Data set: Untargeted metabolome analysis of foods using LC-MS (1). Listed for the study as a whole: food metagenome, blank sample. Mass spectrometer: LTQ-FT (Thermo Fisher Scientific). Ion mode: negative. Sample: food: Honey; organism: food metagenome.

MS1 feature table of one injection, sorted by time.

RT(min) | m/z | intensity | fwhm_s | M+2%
28.98 | 424.942 | 7.6e3 | 10 | -
29.02 | 552.435 | 6.8e3 | 17 | -
29.14 | 226.064 | 1.2e4 | 55 | -
29.14 | 225.058 | 8.4e3 | 58 | -
29.18 | 613.762 | 9.3e3 | 12 | -
29.18 | 613.750 | 6.5e3 | 19 | -
29.22 | 690.507 | 1.3e4 | 24 | -
29.22 | 555.176 | 9.3e3 | 17 | -
29.22 | 789.148 | 8.9e3 | 26 | -
29.26 | 613.783 | 1.3e4 | 24 | -
29.26 | 552.407 | 8.2e3 | 43 | -
29.30 | 394.583 | 6.1e3 | 24 | -
29.34 | 552.415 | 9.0e3 | 60 | -
29.34 | 358.111 | 8.1e3 | 31 | -
29.34 | 1380.970 | 7.1e3 | 60 | -
29.38 | 507.166 | 1.1e4 | 19 | -
29.42 | 669.205 | 1.1e4 | 14 | -
29.46 | 489.146 | 1.7e4 | 19 | -
29.46 | 613.773 | 1.1e4 | 22 | -
29.46 | 305.085 | 8.6e3 | 46 | -
29.46 | 552.399 | 7.6e3 | 26 | -
29.50 | 394.587 | 6.8e3 | 43 | -
29.58 | 613.795 | 1.2e4 | 34 | -
29.58 | 727.181 | 6.5e3 | 24 | -
29.62 | 613.815 | 9.0e3 | 10 | -
29.62 | 405.121 | 6.4e3 | 10 | -
29.62 | 324.099 | 6.1e3 | 86 | -
29.66 | 613.805 | 1.0e4 | 14 | -
29.66 | 789.176 | 7.3e3 | 17 | -
29.66 | 1043.379 | 6.0e3 | 26 | -
29.70 | 785.257 | 1.1e4 | 12 | -
29.70 | 669.214 | 1.1e4 | 22 | -
29.70 | 345.116 | 8.6e3 | 24 | -
29.70 | 789.164 | 8.4e3 | 31 | -
29.70 | 831.261 | 7.8e3 | 17 | -
29.70 | 552.426 | 7.3e3 | 24 | -
29.74 | 677.183 | 1.0e4 | 14 | -
29.74 | 345.116 | 9.5e3 | 22 | -
29.74 | 623.210 | 7.9e3 | 34 | -
29.82 | 613.787 | 1.3e4 | 17 | -
29.82 | 690.505 | 1.3e4 | 26 | -
29.86 | 424.934 | 6.4e3 | 17 | -
29.94 | 225.058 | 7.7e3 | 19 | -
29.98 | 388.114 | 6.3e3 | 149 | -
29.98 | 394.575 | 6.1e3 | 31 | -
30.06 | 690.496 | 1.3e4 | 19 | -
30.06 | 613.777 | 1.1e4 | 29 | -
30.06 | 226.064 | 1.1e4 | 29 | -
30.06 | 789.134 | 1.0e4 | 22 | -
30.06 | 552.401 | 7.5e3 | 24 | -
30.10 | 358.111 | 2.6e4 | 19 | -
30.10 | 538.171 | 1.0e4 | 14 | -
30.10 | 881.333 | 8.4e3 | 41 | -
30.10 | 700.219 | 8.1e3 | 17 | -
30.10 | 1380.941 | 6.6e3 | 31 | -
30.14 | 613.764 | 1.0e4 | 12 | -
30.14 | 552.390 | 7.5e3 | 14 | -
30.22 | 735.280 | 9.5e3 | 17 | -
30.26 | 424.938 | 7.2e3 | 22 | -
30.30 | 552.427 | 7.3e3 | 31 | -
30.34 | 613.787 | 1.3e4 | 14 | -
30.34 | 1380.970 | 6.7e3 | 41 | -
30.38 | 789.152 | 9.7e3 | 41 | -
30.38 | 394.586 | 6.3e3 | 19 | -
30.42 | 623.210 | 1.7e4 | 22 | -
30.42 | 690.517 | 1.3e4 | 27 | -
30.42 | 613.796 | 1.2e4 | 24 | -
30.42 | 552.418 | 8.6e3 | 19 | -
30.42 | 394.590 | 6.2e3 | 53 | -
30.42 | 324.099 | 6.1e3 | 36 | -
30.46 | 161.044 | 7.5e3 | 70 | -
30.50 | 613.804 | 1.2e4 | 41 | -
30.54 | 527.182 | 2.9e4 | 26 | -
30.54 | 461.161 | 2.4e4 | 22 | -
30.58 | 669.215 | 1.2e4 | 24 | 22
30.66 | 613.825 | 6.4e3 | 14 | -
30.70 | 613.790 | 1.0e4 | 12 | -
30.74 | 690.511 | 1.1e4 | 19 | -
30.78 | 690.486 | 9.7e3 | 10 | -
30.78 | 515.134 | 8.7e3 | 17 | -
30.78 | 677.242 | 7.0e3 | 12 | -
30.82 | 553.161 | 1.2e4 | 14 | -
30.82 | 161.044 | 6.1e3 | 31 | -
30.90 | 1381.013 | 6.5e3 | 15 | -
30.94 | 613.809 | 1.3e4 | 17 | -
30.94 | 690.531 | 1.3e4 | 15 | -
30.94 | 789.175 | 9.4e3 | 12 | -
30.94 | 552.431 | 8.5e3 | 17 | -
30.94 | 394.599 | 7.1e3 | 7 | -
30.94 | 424.949 | 6.9e3 | 15 | -
30.98 | 394.595 | 6.1e3 | 15 | -
31.02 | 956.448 | 2.1e4 | 15 | 14
31.14 | 690.499 | 1.1e4 | 12 | -
31.14 | 613.773 | 1.1e4 | 12 | -
31.14 | 552.403 | 7.3e3 | 15 | -
31.14 | 394.576 | 6.3e3 | 38 | -
31.18 | 461.161 | 3.0e4 | 17 | -
31.18 | 507.166 | 2.0e4 | 17 | -
31.22 | 613.782 | 1.1e4 | 15 | -
31.30 | 794.401 | 2.7e4 | 12 | -
